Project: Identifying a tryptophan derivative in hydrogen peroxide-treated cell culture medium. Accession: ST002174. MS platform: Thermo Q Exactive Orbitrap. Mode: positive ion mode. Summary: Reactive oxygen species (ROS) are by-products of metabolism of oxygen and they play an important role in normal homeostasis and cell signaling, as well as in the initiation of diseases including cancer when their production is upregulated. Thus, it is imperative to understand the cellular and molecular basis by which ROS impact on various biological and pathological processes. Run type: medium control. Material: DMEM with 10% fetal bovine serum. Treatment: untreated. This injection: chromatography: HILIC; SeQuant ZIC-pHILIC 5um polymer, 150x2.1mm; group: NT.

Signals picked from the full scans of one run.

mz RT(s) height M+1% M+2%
130.0864 466 6.0e4 - -
201.0514 466 5.6e4 - -
192.9437 466 5.6e4 - -
131.6853 466 4.9e4 - -
628.3169 466 4.2e4 - -
154.0833 467 1.6e5 - -
118.1094 467 1.2e5 - -
215.0936 467 5.1e4 - -
180.1450 467 4.9e4 - -
336.1752 467 4.5e4 - -
266.0666 467 4.4e4 - -
904.7793 467 4.3e4 - -
263.1955 468 1.8e5 - -
286.1518 468 1.2e5 - -
87.0857 468 4.5e4 - -
174.1271 468 3.9e4 - -
139.0896 470 2.6e5 - -
133.0715 470 2.4e5 - -
176.0652 470 1.6e5 - -
92.0949 470 1.4e5 - -
87.0795 470 9.8e4 - -
141.1230 470 8.7e4 - -
205.0813 470 7.9e4 - -
86.0682 470 5.8e4 - -
117.1024 470 4.9e4 - -
461.6200 470 4.6e4 - -
248.1485 470 4.6e4 - -
514.3104 470 4.2e4 - -
206.0783 470 3.6e4 - -
343.1886 471 1.6e5 - -
87.1030 471 8.1e4 - -
88.1036 471 6.6e4 - -
308.1337 471 5.4e4 - -
456.8815 471 4.2e4 - -
212.0654 471 4.1e4 - -
88.0398 471 4.1e4 - -
213.1227 471 4.1e4 - -
628.3230 471 3.7e4 - -
340.0546 471 3.7e4 - -
262.1276 473 1.2e5 - -
